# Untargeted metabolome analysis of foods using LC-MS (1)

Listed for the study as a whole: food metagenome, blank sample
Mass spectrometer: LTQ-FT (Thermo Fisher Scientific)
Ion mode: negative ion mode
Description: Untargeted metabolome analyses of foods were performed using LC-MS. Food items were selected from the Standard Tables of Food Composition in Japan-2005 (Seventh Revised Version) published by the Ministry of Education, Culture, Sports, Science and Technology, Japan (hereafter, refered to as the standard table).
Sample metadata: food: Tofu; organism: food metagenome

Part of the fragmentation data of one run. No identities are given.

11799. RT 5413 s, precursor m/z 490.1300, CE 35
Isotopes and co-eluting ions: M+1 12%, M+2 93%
mz:200.9638 ab:1
mz:452.2111 ab:2
mz:454.1959 ab:100
mz:455.2960 ab:2
mz:471.3403 ab:1

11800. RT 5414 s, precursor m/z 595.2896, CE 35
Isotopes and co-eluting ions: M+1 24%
mz:223.1063 ab:66
mz:241.0961 ab:40
mz:315.0171 ab:100
mz:333.2780 ab:30
mz:379.2426 ab:12
mz:415.7977 ab:12
mz:435.4731 ab:21
mz:460.5232 ab:16
mz:465.4164 ab:10
mz:497.2521 ab:10
mz:503.4659 ab:52
mz:521.9863 ab:14
mz:530.9518 ab:91
mz:538.9534 ab:15
mz:541.2542 ab:25
mz:549.3784 ab:27
mz:551.3991 ab:41
mz:559.3868 ab:15
mz:565.5353 ab:11
mz:572.8896 ab:33
mz:576.8615 ab:35
mz:577.4876 ab:32

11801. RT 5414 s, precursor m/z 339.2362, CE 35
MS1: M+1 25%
mz:154.8338 ab:2
mz:156.9785 ab:1
mz:183.0365 ab:17
mz:183.8832 ab:4
mz:185.0291 ab:2
mz:195.0197 ab:3
mz:196.8561 ab:5
mz:237.0702 ab:1
mz:239.2053 ab:3
mz:243.7809 ab:2
mz:245.2145 ab:3
mz:271.2829 ab:6
mz:280.0408 ab:2
mz:281.3085 ab:2
mz:293.1985 ab:2
mz:295.1811 ab:7
mz:303.3293 ab:1
mz:306.8544 ab:1
mz:311.2015 ab:2
mz:321.2298 ab:100
mz:322.1004 ab:4
mz:323.2309 ab:45

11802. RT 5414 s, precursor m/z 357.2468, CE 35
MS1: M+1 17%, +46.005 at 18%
mz:172.9736 ab:2
mz:185.1644 ab:2
mz:187.1734 ab:2
mz:199.0821 ab:2
mz:215.0107 ab:3
mz:229.0653 ab:3
mz:243.2491 ab:4
mz:255.3141 ab:4
mz:257.2188 ab:2
mz:262.0682 ab:2
mz:271.1314 ab:2
mz:273.1684 ab:3
mz:285.2346 ab:3
mz:297.2850 ab:4
mz:299.2301 ab:7
mz:311.0760 ab:3
mz:313.1895 ab:6
mz:315.1616 ab:4
mz:323.2305 ab:9
mz:339.2505 ab:100
mz:340.2434 ab:2
mz:341.3022 ab:21

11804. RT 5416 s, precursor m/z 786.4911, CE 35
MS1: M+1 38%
mz:277.2793 ab:22
mz:278.1588 ab:2
mz:293.2860 ab:5
mz:295.3230 ab:58
mz:311.2847 ab:41
mz:312.0295 ab:2
mz:329.2443 ab:40
mz:441.3293 ab:5
mz:454.2452 ab:20
mz:455.1981 ab:30
mz:456.3307 ab:100
mz:474.3132 ab:6
mz:492.4805 ab:15
mz:508.3177 ab:12
mz:514.4984 ab:2
mz:695.0775 ab:3
mz:699.3425 ab:12
mz:748.4233 ab:6
mz:749.5640 ab:9
mz:750.5424 ab:10
mz:767.5328 ab:5
mz:768.8890 ab:2

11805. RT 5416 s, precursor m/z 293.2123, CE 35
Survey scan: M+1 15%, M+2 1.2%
mz:109.0947 ab:4
mz:113.0420 ab:56
mz:123.0465 ab:2
mz:124.9377 ab:5
mz:135.1782 ab:5
mz:141.0713 ab:5
mz:148.9374 ab:4
mz:155.0362 ab:5
mz:165.1362 ab:3
mz:167.1116 ab:19
mz:177.0817 ab:13
mz:179.1405 ab:14
mz:185.0512 ab:18
mz:195.1880 ab:3
mz:197.2039 ab:6
mz:249.2907 ab:100
mz:251.1422 ab:2
mz:257.3102 ab:3
mz:257.9601 ab:7
mz:265.0990 ab:2
mz:275.1790 ab:49
mz:275.9894 ab:2

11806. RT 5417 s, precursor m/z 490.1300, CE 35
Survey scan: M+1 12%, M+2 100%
mz:443.4121 ab:1
mz:452.2074 ab:2
mz:454.1854 ab:100
mz:455.2181 ab:2
mz:471.4933 ab:1

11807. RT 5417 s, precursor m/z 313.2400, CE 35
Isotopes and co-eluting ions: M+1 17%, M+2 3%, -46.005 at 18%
mz:141.1140 ab:1
mz:157.0756 ab:1
mz:169.7946 ab:2
mz:185.1312 ab:2
mz:197.1946 ab:14
mz:198.9969 ab:5
mz:200.1904 ab:3
mz:213.1685 ab:9
mz:215.0691 ab:3
mz:233.1791 ab:2
mz:245.1015 ab:3
mz:249.2559 ab:8
mz:265.3320 ab:3
mz:267.1451 ab:8
mz:269.2328 ab:18
mz:272.2012 ab:2
mz:277.1601 ab:6
mz:285.2340 ab:3
mz:295.2755 ab:100
mz:296.2433 ab:7
mz:297.2587 ab:7
mz:298.3214 ab:3

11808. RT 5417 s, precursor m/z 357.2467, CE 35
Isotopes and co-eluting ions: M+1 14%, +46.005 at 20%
mz:187.0220 ab:3
mz:201.1450 ab:3
mz:215.1162 ab:4
mz:217.1688 ab:2
mz:229.2419 ab:3
mz:231.1456 ab:1
mz:243.1819 ab:4
mz:245.1017 ab:2
mz:257.2946 ab:3
mz:259.1691 ab:2
mz:263.3160 ab:5
mz:271.2167 ab:2
mz:285.3076 ab:6
mz:297.2266 ab:4
mz:299.3342 ab:6
mz:311.0085 ab:2
mz:315.2026 ab:3
mz:323.2965 ab:7
mz:329.0368 ab:1
mz:339.2917 ab:100
mz:341.3183 ab:22
mz:348.1695 ab:3

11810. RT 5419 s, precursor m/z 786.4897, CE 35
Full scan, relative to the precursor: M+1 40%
mz:277.3141 ab:16
mz:279.2859 ab:2
mz:293.2465 ab:3
mz:295.2986 ab:52
mz:311.3426 ab:39
mz:329.2559 ab:31
mz:440.2869 ab:3
mz:441.1836 ab:7
mz:454.2111 ab:32
mz:455.2135 ab:45
mz:456.2072 ab:100
mz:474.3005 ab:4
mz:492.1758 ab:5
mz:508.3331 ab:11
mz:526.3556 ab:3
mz:699.5729 ab:10
mz:740.0053 ab:3
mz:748.5894 ab:11
mz:749.7380 ab:5
mz:750.6291 ab:14
mz:767.3152 ab:2
mz:768.5241 ab:2

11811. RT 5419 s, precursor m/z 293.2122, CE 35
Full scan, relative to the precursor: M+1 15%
mz:109.0868 ab:3
mz:112.9581 ab:50
mz:123.0197 ab:3
mz:125.0581 ab:2
mz:140.9781 ab:9
mz:149.0121 ab:7
mz:153.0793 ab:2
mz:155.0185 ab:5
mz:165.1028 ab:4
mz:167.0550 ab:14
mz:177.1930 ab:15
mz:179.0992 ab:22
mz:185.1004 ab:33
mz:195.2357 ab:7
mz:197.1333 ab:18
mz:199.2433 ab:3
mz:209.1900 ab:4
mz:249.2479 ab:100
mz:251.7234 ab:2
mz:257.2582 ab:3
mz:257.9655 ab:6
mz:275.2023 ab:33

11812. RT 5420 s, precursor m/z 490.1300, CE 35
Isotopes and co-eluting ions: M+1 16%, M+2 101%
mz:443.7428 ab:1
mz:452.2622 ab:3
mz:454.1938 ab:100
mz:455.1846 ab:2
mz:471.2626 ab:1

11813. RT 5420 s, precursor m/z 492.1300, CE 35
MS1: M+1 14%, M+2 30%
mz:409.4262 ab:1
mz:424.1901 ab:1
mz:445.8769 ab:2
mz:454.1936 ab:52
mz:455.2069 ab:27
mz:456.2424 ab:100
mz:457.2368 ab:2
mz:473.9806 ab:3
mz:475.2930 ab:2

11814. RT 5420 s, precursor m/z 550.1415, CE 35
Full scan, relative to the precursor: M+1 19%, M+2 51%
mz:201.8456 ab:16
mz:219.9027 ab:71
mz:229.0828 ab:3
mz:278.9791 ab:3
mz:391.9450 ab:3
mz:454.2952 ab:100
mz:454.9819 ab:3
mz:466.8115 ab:5
mz:475.3420 ab:8
mz:501.7288 ab:5
mz:504.4000 ab:15
mz:505.4083 ab:6
mz:506.2637 ab:3
mz:507.7900 ab:3
mz:510.1346 ab:3
mz:511.4628 ab:9
mz:512.1895 ab:4
mz:513.3600 ab:15
mz:514.3318 ab:36
mz:531.2936 ab:9
mz:532.1072 ab:14
mz:534.2796 ab:4

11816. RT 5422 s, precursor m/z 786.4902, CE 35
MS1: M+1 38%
mz:295.3169 ab:63
mz:311.2259 ab:36
mz:329.3564 ab:24
mz:440.1873 ab:3
mz:441.0351 ab:4
mz:454.2957 ab:42
mz:455.3105 ab:40
mz:456.2919 ab:100
mz:474.4818 ab:3
mz:490.3955 ab:2
mz:492.3480 ab:13
mz:508.3383 ab:11
mz:524.4974 ab:2
mz:578.4587 ab:2
mz:699.5273 ab:17
mz:700.6484 ab:2
mz:731.9220 ab:2
mz:740.1506 ab:3
mz:748.0558 ab:3
mz:749.2355 ab:11
mz:750.4598 ab:7
mz:768.4743 ab:2

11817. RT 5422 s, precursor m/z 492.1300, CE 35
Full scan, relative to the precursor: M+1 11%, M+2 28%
mz:450.3850 ab:1
mz:454.2591 ab:57
mz:455.4350 ab:37
mz:456.2585 ab:100
mz:457.3626 ab:2
mz:473.6924 ab:2
mz:474.3973 ab:2

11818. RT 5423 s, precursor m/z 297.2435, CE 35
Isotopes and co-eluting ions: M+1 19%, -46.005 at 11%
mz:164.9788 ab:2
mz:168.9758 ab:2
mz:179.1490 ab:2
mz:183.0770 ab:100
mz:184.0364 ab:4
mz:185.0338 ab:6
mz:186.0270 ab:1
mz:197.1706 ab:18
mz:198.1364 ab:4
mz:209.2162 ab:2
mz:222.9779 ab:2
mz:253.2450 ab:44
mz:259.0521 ab:2
mz:260.8601 ab:3
mz:261.7748 ab:18
mz:269.1731 ab:1
mz:279.2623 ab:99
mz:280.3225 ab:1
mz:281.2049 ab:2

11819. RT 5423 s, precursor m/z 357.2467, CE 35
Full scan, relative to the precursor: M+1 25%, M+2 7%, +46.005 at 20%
mz:187.0485 ab:3
mz:201.0893 ab:3
mz:231.1595 ab:2
mz:237.0796 ab:2
mz:243.1553 ab:4
mz:255.0488 ab:2
mz:263.2633 ab:2
mz:269.3008 ab:2
mz:271.3054 ab:5
mz:273.2877 ab:2
mz:285.2509 ab:8
mz:295.2408 ab:2
mz:299.1572 ab:2
mz:311.2911 ab:4
mz:313.2968 ab:4
mz:321.3004 ab:2
mz:323.1734 ab:3
mz:323.7754 ab:1
mz:325.2521 ab:2
mz:329.1847 ab:2
mz:339.2695 ab:100
mz:340.7214 ab:2

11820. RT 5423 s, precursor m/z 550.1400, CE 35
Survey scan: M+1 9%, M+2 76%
mz:180.0134 ab:2
mz:201.8545 ab:24
mz:219.8425 ab:77
mz:237.0058 ab:3
mz:293.2782 ab:3
mz:395.2668 ab:2
mz:403.0880 ab:3
mz:426.4352 ab:3
mz:454.2004 ab:100
mz:463.3370 ab:2
mz:464.9167 ab:5
mz:477.3109 ab:2
mz:495.5814 ab:5
mz:504.3448 ab:3
mz:505.5510 ab:6
mz:508.4429 ab:2
mz:512.1796 ab:3
mz:513.4526 ab:7
mz:514.1527 ab:38
mz:531.6284 ab:14
mz:532.3796 ab:7
mz:535.2416 ab:2

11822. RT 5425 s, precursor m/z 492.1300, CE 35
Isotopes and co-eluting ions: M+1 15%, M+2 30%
mz:370.3831 ab:1
mz:454.1927 ab:49
mz:455.1926 ab:9
mz:456.2335 ab:100
mz:457.2646 ab:2
mz:474.0102 ab:4
mz:475.4256 ab:1
mz:476.1090 ab:1

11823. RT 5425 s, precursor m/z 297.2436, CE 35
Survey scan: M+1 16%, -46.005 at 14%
mz:96.8542 ab:1
mz:152.9559 ab:4
mz:155.0183 ab:2
mz:171.1945 ab:4
mz:179.1453 ab:2
mz:181.1975 ab:1
mz:183.0520 ab:92
mz:184.0397 ab:13
mz:185.1337 ab:11
mz:197.2430 ab:17
mz:209.2455 ab:1
mz:223.1044 ab:1
mz:225.2802 ab:6
mz:226.0958 ab:1
mz:237.1584 ab:3
mz:251.1790 ab:4
mz:253.2806 ab:77
mz:255.0875 ab:2
mz:261.8368 ab:29
mz:268.3210 ab:1
mz:279.2783 ab:100
mz:282.2033 ab:2

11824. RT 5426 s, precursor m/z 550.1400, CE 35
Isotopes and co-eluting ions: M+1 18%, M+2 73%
mz:200.0825 ab:3
mz:201.7945 ab:22
mz:219.8658 ab:61
mz:258.8614 ab:3
mz:273.1456 ab:4
mz:288.2841 ab:3
mz:419.4646 ab:3
mz:435.4329 ab:4
mz:452.0439 ab:4
mz:454.2915 ab:100
mz:487.2520 ab:4
mz:493.5217 ab:5
mz:495.2275 ab:3
mz:503.4750 ab:3
mz:504.1969 ab:3
mz:505.4108 ab:6
mz:511.1395 ab:4
mz:511.9883 ab:4
mz:513.7634 ab:21
mz:514.3803 ab:40
mz:531.8663 ab:23
mz:536.2442 ab:4

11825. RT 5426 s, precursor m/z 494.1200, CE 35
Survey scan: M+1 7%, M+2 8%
mz:165.9057 ab:1
mz:255.3134 ab:3
mz:296.3363 ab:2
mz:391.1412 ab:1
mz:434.2099 ab:1
mz:450.5073 ab:4
mz:455.3817 ab:13
mz:456.2967 ab:100
mz:457.1962 ab:20
mz:458.1819 ab:75
mz:474.8781 ab:7
mz:476.3186 ab:10
mz:477.4157 ab:9
mz:479.2110 ab:6

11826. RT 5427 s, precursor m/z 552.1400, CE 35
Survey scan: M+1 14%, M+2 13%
mz:203.7878 ab:7
mz:211.2631 ab:2
mz:219.9001 ab:14
mz:221.2464 ab:4
mz:221.9916 ab:35
mz:299.1490 ab:3
mz:444.3972 ab:3
mz:454.1012 ab:7
mz:456.1359 ab:100
mz:456.7911 ab:3
mz:479.2388 ab:8
mz:489.0915 ab:4
mz:493.8097 ab:3
mz:506.2163 ab:3
mz:507.1644 ab:4
mz:507.8643 ab:7
mz:514.1685 ab:15
mz:515.3952 ab:6
mz:516.2458 ab:9
mz:533.8287 ab:10
mz:534.7857 ab:3
mz:535.6183 ab:2

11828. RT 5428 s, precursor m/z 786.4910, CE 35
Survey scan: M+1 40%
mz:277.2644 ab:41
mz:278.3354 ab:10
mz:279.2798 ab:7
mz:293.3258 ab:9
mz:295.2383 ab:65
mz:296.3560 ab:15
mz:311.2869 ab:93
mz:312.3533 ab:27
mz:329.3270 ab:69
mz:330.4103 ab:16
mz:455.2975 ab:6
mz:456.3210 ab:100
mz:457.1937 ab:36
mz:474.4793 ab:14
mz:492.4941 ab:14
mz:508.3868 ab:18
mz:509.3418 ab:7
mz:699.7144 ab:16
mz:700.4354 ab:11
mz:725.1735 ab:5
mz:749.5468 ab:6
mz:750.9413 ab:21

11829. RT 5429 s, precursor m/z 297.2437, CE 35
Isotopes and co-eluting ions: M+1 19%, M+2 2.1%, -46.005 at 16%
mz:139.1570 ab:2
mz:168.8635 ab:3
mz:171.1209 ab:11
mz:178.8043 ab:2
mz:183.0903 ab:52
mz:184.0397 ab:7
mz:185.1179 ab:14
mz:197.2007 ab:29
mz:198.0693 ab:3
mz:233.1873 ab:1
mz:235.2737 ab:4
mz:237.3005 ab:5
mz:254.2437 ab:3
mz:255.1308 ab:7
mz:260.1880 ab:2
mz:261.0934 ab:3
mz:261.8555 ab:17
mz:279.2113 ab:100
mz:279.9574 ab:4

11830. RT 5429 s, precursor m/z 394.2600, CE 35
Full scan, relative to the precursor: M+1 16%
mz:211.1601 ab:1
mz:293.2935 ab:2
mz:309.2115 ab:1
mz:326.3400 ab:7
mz:332.4085 ab:8
mz:350.3711 ab:100
mz:352.2462 ab:3
mz:357.3835 ab:2
mz:376.3031 ab:23

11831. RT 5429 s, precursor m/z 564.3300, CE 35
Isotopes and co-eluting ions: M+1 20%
mz:202.0146 ab:1
mz:219.9223 ab:4
mz:384.1313 ab:1
mz:433.1756 ab:1
mz:468.3621 ab:7
mz:504.3972 ab:100
mz:505.3032 ab:1
mz:517.8981 ab:2
mz:520.3162 ab:3
mz:526.3611 ab:3
mz:528.2396 ab:7
mz:545.6656 ab:4
mz:546.3074 ab:2
mz:560.4811 ab:1

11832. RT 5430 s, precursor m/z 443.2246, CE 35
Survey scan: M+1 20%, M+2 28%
mz:171.0373 ab:9
mz:203.2434 ab:9
mz:225.2357 ab:16
mz:251.2137 ab:8
mz:293.1307 ab:21
mz:321.3112 ab:13
mz:337.3920 ab:13
mz:353.1796 ab:31
mz:374.9825 ab:19
mz:382.4579 ab:8
mz:387.2887 ab:100
mz:389.2310 ab:37
mz:390.2468 ab:8
mz:397.2716 ab:31
mz:398.3634 ab:11
mz:400.7089 ab:12
mz:405.1114 ab:8
mz:407.3611 ab:14
mz:413.8961 ab:14
mz:415.4977 ab:9
mz:425.2659 ab:51
mz:426.1330 ab:19

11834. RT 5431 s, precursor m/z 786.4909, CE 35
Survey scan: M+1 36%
mz:278.3078 ab:6
mz:293.2998 ab:8
mz:295.2068 ab:100
mz:296.1625 ab:19
mz:312.2843 ab:21
mz:313.3487 ab:5
mz:327.4056 ab:4
mz:329.3089 ab:58
mz:330.2987 ab:15
mz:454.3701 ab:11
mz:456.1265 ab:59
mz:457.2731 ab:33
mz:474.4257 ab:11
mz:490.1165 ab:6
mz:492.4611 ab:10
mz:493.4778 ab:15
mz:508.1595 ab:6
mz:699.5220 ab:21
mz:700.5957 ab:6
mz:701.5689 ab:4
mz:748.8272 ab:10
mz:751.7932 ab:8

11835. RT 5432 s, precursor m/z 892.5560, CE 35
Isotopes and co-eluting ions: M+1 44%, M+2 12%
mz:344.2393 ab:1
mz:530.4731 ab:1
mz:608.4451 ab:2
mz:661.0836 ab:1
mz:722.3137 ab:1
mz:761.5419 ab:16
mz:775.4138 ab:1
mz:790.2363 ab:2
mz:832.5956 ab:100
mz:842.3416 ab:1
mz:846.2508 ab:3
mz:854.8223 ab:4

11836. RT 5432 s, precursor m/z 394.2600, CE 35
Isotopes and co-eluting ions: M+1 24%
mz:278.3106 ab:15
mz:279.2781 ab:100
mz:290.7955 ab:2
mz:327.0907 ab:1
mz:330.3938 ab:2
mz:332.2252 ab:4
mz:349.7925 ab:6
mz:358.1589 ab:7
mz:375.7987 ab:2
mz:376.4074 ab:15

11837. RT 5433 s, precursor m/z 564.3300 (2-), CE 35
mz:219.9455 ab:2
mz:255.3894 ab:2
mz:364.3617 ab:2
mz:392.3027 ab:2
mz:409.1700 ab:2
mz:441.0624 ab:1
mz:463.5536 ab:1
mz:468.5080 ab:5
mz:480.3745 ab:3
mz:482.4727 ab:1
mz:496.3442 ab:1
mz:504.4046 ab:100
mz:505.2397 ab:1
mz:510.4147 ab:1
mz:518.3034 ab:2
mz:519.7626 ab:2
mz:525.7988 ab:1
mz:528.1083 ab:2
mz:532.0113 ab:2
mz:537.3974 ab:3
mz:546.3690 ab:2

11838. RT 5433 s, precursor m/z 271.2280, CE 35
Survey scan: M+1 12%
mz:87.0053 ab:2
mz:131.0135 ab:2
mz:150.9804 ab:3
mz:183.1600 ab:4
mz:191.1814 ab:2
mz:197.0504 ab:21
mz:209.1743 ab:6
mz:213.1828 ab:11
mz:221.1357 ab:2
mz:225.2089 ab:73
mz:225.8652 ab:2
mz:227.2514 ab:28
mz:228.9460 ab:2
mz:230.9233 ab:2
mz:235.1896 ab:16
mz:236.0718 ab:2
mz:241.1862 ab:3
mz:244.1714 ab:4
mz:253.0938 ab:100
mz:253.8329 ab:4
mz:255.1153 ab:13
mz:257.0266 ab:2

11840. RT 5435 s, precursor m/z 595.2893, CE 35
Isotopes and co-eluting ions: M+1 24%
mz:179.0515 ab:6
mz:222.2326 ab:5
mz:223.1371 ab:19
mz:241.0258 ab:41
mz:279.3245 ab:29
mz:301.1819 ab:6
mz:315.1374 ab:100
mz:333.2518 ab:13
mz:357.2789 ab:3
mz:427.0731 ab:4
mz:476.2265 ab:6
mz:495.5351 ab:4
mz:503.3625 ab:27
mz:523.2529 ab:5
mz:531.0571 ab:30
mz:541.3027 ab:9
mz:549.1973 ab:4
mz:551.2629 ab:10
mz:565.1429 ab:3
mz:567.6558 ab:4
mz:577.0754 ab:29
mz:578.3076 ab:4

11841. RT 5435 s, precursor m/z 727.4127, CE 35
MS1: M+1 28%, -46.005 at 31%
mz:251.2573 ab:2
mz:293.2867 ab:4
mz:294.3684 ab:4
mz:296.3490 ab:2
mz:307.0025 ab:2
mz:397.3591 ab:3
mz:432.4118 ab:3
mz:465.3400 ab:2
mz:487.1787 ab:3
mz:593.5926 ab:3
mz:601.5960 ab:3
mz:622.7939 ab:3
mz:647.6793 ab:2
mz:653.5856 ab:4
mz:655.3774 ab:2
mz:681.3608 ab:100
mz:683.5430 ab:7
mz:684.5693 ab:2
mz:695.1257 ab:2
mz:709.3095 ab:4
mz:710.4371 ab:2
mz:712.6458 ab:2

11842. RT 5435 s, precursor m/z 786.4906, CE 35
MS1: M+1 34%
mz:277.3101 ab:33
mz:279.2884 ab:8
mz:295.1820 ab:77
mz:311.3111 ab:45
mz:312.3639 ab:14
mz:329.2574 ab:34
mz:330.3948 ab:10
mz:454.1990 ab:10
mz:455.3230 ab:10
mz:456.3035 ab:100
mz:457.2540 ab:39
mz:474.5038 ab:14
mz:492.2876 ab:7
mz:508.3426 ab:20
mz:526.1470 ab:6
mz:699.3626 ab:30
mz:700.3865 ab:11
mz:748.4977 ab:7
mz:749.6078 ab:6
mz:750.5408 ab:13
mz:751.3273 ab:12
mz:757.7075 ab:7

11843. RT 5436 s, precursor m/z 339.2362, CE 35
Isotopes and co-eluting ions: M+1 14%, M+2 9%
mz:169.9800 ab:2
mz:183.0104 ab:30
mz:184.0536 ab:12
mz:193.0929 ab:1
mz:197.2072 ab:2
mz:239.1527 ab:2
mz:251.2776 ab:1
mz:253.1476 ab:1
mz:261.2586 ab:1
mz:271.1263 ab:8
mz:275.2264 ab:3
mz:277.1977 ab:3
mz:281.1916 ab:2
mz:285.2310 ab:1
mz:294.0502 ab:1
mz:295.2305 ab:5
mz:297.2948 ab:2
mz:303.1215 ab:2
mz:311.3832 ab:3
mz:321.2085 ab:100
mz:321.9777 ab:1
mz:323.2457 ab:49

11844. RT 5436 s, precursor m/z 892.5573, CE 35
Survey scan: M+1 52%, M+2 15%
mz:688.1461 ab:1
mz:739.3638 ab:2
mz:743.7966 ab:2
mz:761.5981 ab:14
mz:771.2573 ab:4
mz:787.5891 ab:1
mz:832.4742 ab:100
mz:833.7344 ab:2
mz:846.1769 ab:1
mz:873.8311 ab:1
mz:874.6627 ab:1

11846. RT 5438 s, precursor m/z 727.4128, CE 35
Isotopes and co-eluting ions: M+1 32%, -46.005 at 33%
mz:251.2506 ab:3
mz:259.9833 ab:1
mz:279.2599 ab:1
mz:293.3059 ab:8
mz:311.3578 ab:4
mz:397.3329 ab:4
mz:431.2403 ab:3
mz:447.0046 ab:1
mz:451.3102 ab:1
mz:455.4202 ab:2
mz:457.4777 ab:2
mz:472.4061 ab:5
mz:501.5042 ab:1
mz:556.3765 ab:2
mz:583.3661 ab:1
mz:651.6591 ab:3
mz:653.5040 ab:1
mz:681.2599 ab:100
mz:681.9899 ab:1
mz:690.6304 ab:3
mz:691.2441 ab:2

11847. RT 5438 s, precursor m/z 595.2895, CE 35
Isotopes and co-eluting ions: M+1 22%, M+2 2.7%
mz:185.0660 ab:5
mz:222.9118 ab:35
mz:241.0934 ab:67
mz:259.2177 ab:12
mz:279.2539 ab:46
mz:315.1271 ab:100
mz:332.4120 ab:5
mz:333.1216 ab:20
mz:427.1829 ab:4
mz:429.3489 ab:5
mz:503.4528 ab:33
mz:521.2637 ab:6
mz:527.4324 ab:8
mz:531.1772 ab:31
mz:533.6518 ab:4
mz:534.8552 ab:5
mz:549.6334 ab:7
mz:559.3598 ab:12
mz:565.3792 ab:7
mz:572.9796 ab:8
mz:576.5639 ab:8
mz:577.4773 ab:11

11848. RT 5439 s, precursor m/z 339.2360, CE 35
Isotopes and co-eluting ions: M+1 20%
mz:112.8548 ab:2
mz:129.9795 ab:1
mz:170.0668 ab:1
mz:183.0389 ab:25
mz:184.0070 ab:4
mz:197.0557 ab:3
mz:197.9710 ab:3
mz:225.2429 ab:1
mz:245.2290 ab:4
mz:255.1945 ab:1
mz:268.2697 ab:4
mz:281.2056 ab:1
mz:284.9706 ab:1
mz:295.2988 ab:5
mz:297.0492 ab:1
mz:301.1149 ab:1
mz:303.2310 ab:3
mz:303.9709 ab:2
mz:307.3572 ab:2
mz:311.3762 ab:5
mz:321.2174 ab:100
mz:323.2584 ab:33

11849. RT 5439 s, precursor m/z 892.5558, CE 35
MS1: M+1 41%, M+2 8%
mz:571.9515 ab:1
mz:681.3261 ab:1
mz:761.4600 ab:16
mz:775.6530 ab:2
mz:807.2797 ab:3
mz:832.5082 ab:100
mz:833.5010 ab:2
mz:842.5586 ab:4
mz:846.3766 ab:1
mz:854.6500 ab:4
mz:856.7244 ab:2
mz:875.3100 ab:1

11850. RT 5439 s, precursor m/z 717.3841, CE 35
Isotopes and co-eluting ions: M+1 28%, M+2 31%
mz:235.2869 ab:3
mz:281.1595 ab:5
mz:282.2684 ab:9
mz:287.1031 ab:8
mz:359.3953 ab:5
mz:397.2048 ab:100
mz:415.3583 ab:27
mz:436.3150 ab:6
mz:465.6591 ab:5
mz:468.6840 ab:3
mz:487.1183 ab:4
mz:568.2241 ab:11
mz:627.4879 ab:6
mz:637.5262 ab:9
mz:669.9968 ab:4
mz:671.0755 ab:16
mz:673.4738 ab:4
mz:679.3525 ab:3
mz:681.2853 ab:85
mz:685.2060 ab:3
mz:698.5715 ab:4
mz:699.2554 ab:8

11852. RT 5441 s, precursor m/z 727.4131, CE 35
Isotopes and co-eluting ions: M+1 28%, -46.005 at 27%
mz:253.1620 ab:3
mz:283.1638 ab:2
mz:293.3363 ab:6
mz:295.3090 ab:4
mz:397.2853 ab:8
mz:415.3033 ab:7
mz:430.9340 ab:3
mz:433.2177 ab:2
mz:450.1528 ab:2
mz:465.2800 ab:2
mz:469.3780 ab:2
mz:553.6115 ab:2
mz:581.5137 ab:3
mz:585.6622 ab:1
mz:603.6998 ab:2
mz:659.0547 ab:2
mz:665.0648 ab:2
mz:680.4224 ab:9
mz:681.2236 ab:100
mz:681.8378 ab:6
mz:683.0535 ab:3
mz:709.4850 ab:2

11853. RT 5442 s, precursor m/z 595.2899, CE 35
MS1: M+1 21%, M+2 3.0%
mz:222.9817 ab:38
mz:241.0618 ab:96
mz:279.3309 ab:30
mz:289.8735 ab:5
mz:315.1400 ab:100
mz:332.9113 ab:14
mz:345.3423 ab:7
mz:397.0485 ab:5
mz:412.0113 ab:12
mz:415.1230 ab:17
mz:482.0626 ab:6
mz:493.4078 ab:6
mz:503.2772 ab:32
mz:509.5344 ab:7
mz:515.6620 ab:9
mz:521.4042 ab:10
mz:531.0468 ab:68
mz:533.8810 ab:5
mz:548.9072 ab:5
mz:575.9564 ab:13
mz:577.3539 ab:27
mz:578.1527 ab:11

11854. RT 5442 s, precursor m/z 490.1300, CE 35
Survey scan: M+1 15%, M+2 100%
mz:444.4675 ab:1
mz:452.2317 ab:1
mz:454.2748 ab:100
mz:455.3748 ab:3

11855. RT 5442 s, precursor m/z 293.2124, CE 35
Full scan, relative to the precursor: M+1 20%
mz:94.9610 ab:1
mz:125.0348 ab:4
mz:140.9914 ab:3
mz:161.9734 ab:1
mz:171.1631 ab:2
mz:177.2270 ab:2
mz:178.1116 ab:3
mz:178.9497 ab:3
mz:185.1455 ab:100
mz:185.8524 ab:2
mz:197.1339 ab:37
mz:209.2297 ab:3
mz:213.1471 ab:2
mz:215.2636 ab:3
mz:223.1839 ab:4
mz:237.1415 ab:6
mz:249.1857 ab:35
mz:251.9508 ab:1
mz:265.2908 ab:1
mz:265.9970 ab:2
mz:275.1605 ab:53
mz:275.9245 ab:3

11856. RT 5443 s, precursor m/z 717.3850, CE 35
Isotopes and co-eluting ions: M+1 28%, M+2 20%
mz:235.1617 ab:7
mz:263.2197 ab:6
mz:279.1183 ab:5
mz:281.2408 ab:4
mz:397.2653 ab:100
mz:415.2874 ab:32
mz:462.1985 ab:7
mz:495.1028 ab:3
mz:513.1102 ab:4
mz:574.4596 ab:6
mz:609.1210 ab:5
mz:631.3683 ab:3
mz:643.1364 ab:3
mz:645.8242 ab:3
mz:672.3123 ab:3
mz:681.3091 ab:80
mz:684.5891 ab:3
mz:695.8286 ab:3
mz:697.2289 ab:3
mz:698.4675 ab:7
mz:699.3056 ab:10
mz:701.4903 ab:4

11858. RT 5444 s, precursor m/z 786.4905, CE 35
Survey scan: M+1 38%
mz:295.2098 ab:100
mz:309.3659 ab:2
mz:311.2723 ab:48
mz:313.3657 ab:8
mz:329.2762 ab:33
mz:376.0065 ab:3
mz:439.4265 ab:3
mz:441.1577 ab:5
mz:454.4372 ab:38
mz:455.2377 ab:37
mz:456.2385 ab:97
mz:474.3560 ab:6
mz:490.3003 ab:5
mz:492.4011 ab:9
mz:508.3682 ab:23
mz:699.3920 ab:8
mz:729.7893 ab:3
mz:743.2817 ab:4
mz:748.5361 ab:9
mz:749.8432 ab:6
mz:750.6049 ab:11
mz:768.0825 ab:5

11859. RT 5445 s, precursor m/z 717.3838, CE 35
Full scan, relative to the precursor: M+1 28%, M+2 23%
mz:322.8420 ab:3
mz:363.3015 ab:3
mz:391.2830 ab:12
mz:397.2375 ab:100
mz:415.2409 ab:36
mz:420.5064 ab:3
mz:423.1902 ab:5
mz:445.0004 ab:4
mz:454.5330 ab:3
mz:469.7896 ab:5
mz:476.3432 ab:4
mz:477.2461 ab:3
mz:479.0176 ab:5
mz:486.2771 ab:3
mz:504.2762 ab:5
mz:535.7248 ab:3
mz:604.9617 ab:5
mz:649.8866 ab:2
mz:671.2408 ab:11
mz:680.6807 ab:4
mz:681.3858 ab:31
mz:699.2182 ab:9

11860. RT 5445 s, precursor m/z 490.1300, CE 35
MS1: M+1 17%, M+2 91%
mz:452.2037 ab:2
mz:454.2475 ab:100
mz:455.3167 ab:3
mz:472.0858 ab:1

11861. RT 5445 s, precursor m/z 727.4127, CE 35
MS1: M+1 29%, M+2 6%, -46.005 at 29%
mz:262.8905 ab:2
mz:277.2975 ab:1
mz:294.1119 ab:2
mz:294.8489 ab:2
mz:329.8856 ab:1
mz:391.3513 ab:3
mz:447.5465 ab:4
mz:459.3522 ab:2
mz:480.9956 ab:2
mz:558.4519 ab:2
mz:642.2641 ab:5
mz:661.4492 ab:2
mz:662.5983 ab:2
mz:664.4819 ab:2
mz:665.7319 ab:3
mz:680.6266 ab:5
mz:681.3372 ab:20
mz:682.3648 ab:100
mz:683.1940 ab:3
mz:694.2297 ab:4
mz:710.2104 ab:7
mz:712.6552 ab:3

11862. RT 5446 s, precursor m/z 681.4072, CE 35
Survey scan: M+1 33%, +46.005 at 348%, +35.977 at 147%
mz:235.0184 ab:3
mz:283.3427 ab:2
mz:286.9688 ab:2
mz:305.2385 ab:3
mz:342.9266 ab:2
mz:383.4474 ab:3
mz:397.2297 ab:100
mz:415.2475 ab:26
mz:453.0970 ab:2
mz:565.1607 ab:2
mz:593.3323 ab:2
mz:605.7127 ab:2
mz:607.5656 ab:3
mz:615.0606 ab:3
mz:623.5082 ab:3
mz:625.2017 ab:2
mz:637.8820 ab:3
mz:643.4742 ab:5
mz:653.3065 ab:3
mz:662.5923 ab:3
mz:663.2978 ab:3
mz:664.3726 ab:3

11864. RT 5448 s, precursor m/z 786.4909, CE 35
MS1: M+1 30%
mz:277.1182 ab:15
mz:279.2496 ab:15
mz:293.2013 ab:11
mz:294.1765 ab:9
mz:295.2878 ab:92
mz:296.2918 ab:3
mz:329.2894 ab:22
mz:437.2360 ab:4
mz:441.2853 ab:3
mz:454.1349 ab:27
mz:455.3534 ab:27
mz:456.2859 ab:100
mz:461.3322 ab:3
mz:492.2850 ab:8
mz:501.8270 ab:4
mz:508.4243 ab:17
mz:697.6414 ab:4
mz:699.4687 ab:10
mz:705.0342 ab:4
mz:748.5872 ab:8
mz:749.9415 ab:9
mz:750.6019 ab:19

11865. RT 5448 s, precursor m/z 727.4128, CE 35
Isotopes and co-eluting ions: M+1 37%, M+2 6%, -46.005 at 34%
mz:293.2430 ab:5
mz:295.2670 ab:7
mz:375.2706 ab:3
mz:397.2734 ab:7
mz:398.1764 ab:9
mz:447.1927 ab:10
mz:458.4905 ab:3
mz:466.3777 ab:5
mz:510.2333 ab:4
mz:518.2644 ab:3
mz:543.5880 ab:5
mz:553.4507 ab:5
mz:636.7059 ab:3
mz:638.2809 ab:7
mz:651.8380 ab:4
mz:674.3918 ab:3
mz:681.1804 ab:29
mz:682.2902 ab:100
mz:692.3723 ab:3
mz:709.5593 ab:4
mz:710.3902 ab:3
mz:711.3766 ab:6

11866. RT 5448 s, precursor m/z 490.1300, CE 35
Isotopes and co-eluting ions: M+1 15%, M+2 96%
mz:452.4706 ab:2
mz:454.1895 ab:100
mz:455.1673 ab:3
mz:471.7395 ab:1
mz:472.4129 ab:1
mz:473.8618 ab:1

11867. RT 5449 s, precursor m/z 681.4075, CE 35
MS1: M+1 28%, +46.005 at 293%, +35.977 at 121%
mz:219.0742 ab:2
mz:235.1353 ab:3
mz:305.2113 ab:4
mz:361.0551 ab:1
mz:397.1786 ab:100
mz:415.2974 ab:36
mz:457.4748 ab:2
mz:481.1809 ab:2
mz:573.4938 ab:2
mz:589.8055 ab:2
mz:597.1567 ab:2
mz:601.6447 ab:3
mz:602.8582 ab:2
mz:607.8087 ab:1
mz:637.2465 ab:5
mz:638.0303 ab:2
mz:639.1032 ab:2
mz:645.4800 ab:1
mz:646.5126 ab:3
mz:648.9191 ab:4
mz:663.0471 ab:4
mz:676.0452 ab:3

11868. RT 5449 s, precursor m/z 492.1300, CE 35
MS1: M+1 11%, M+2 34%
mz:255.2462 ab:1
mz:294.3358 ab:1
mz:446.5176 ab:2
mz:449.3661 ab:3
mz:454.2092 ab:47
mz:455.3390 ab:14
mz:456.3023 ab:100
mz:457.5033 ab:2
mz:459.2635 ab:2
mz:473.4674 ab:3
mz:474.5565 ab:1
mz:475.5066 ab:1

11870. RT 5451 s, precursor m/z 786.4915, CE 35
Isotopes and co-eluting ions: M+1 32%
mz:277.3088 ab:11
mz:281.3175 ab:5
mz:293.2931 ab:11
mz:294.3325 ab:3
mz:295.3628 ab:100
mz:311.2246 ab:31
mz:329.3741 ab:11
mz:435.3815 ab:5
mz:454.2275 ab:24
mz:455.4632 ab:30
mz:456.3637 ab:86
mz:457.3843 ab:3
mz:459.1787 ab:3
mz:492.3575 ab:12
mz:508.2842 ab:18
mz:526.4370 ab:4
mz:685.3102 ab:4
mz:699.4767 ab:9
mz:706.8199 ab:3
mz:748.5137 ab:12
mz:749.6525 ab:3
mz:750.6114 ab:6
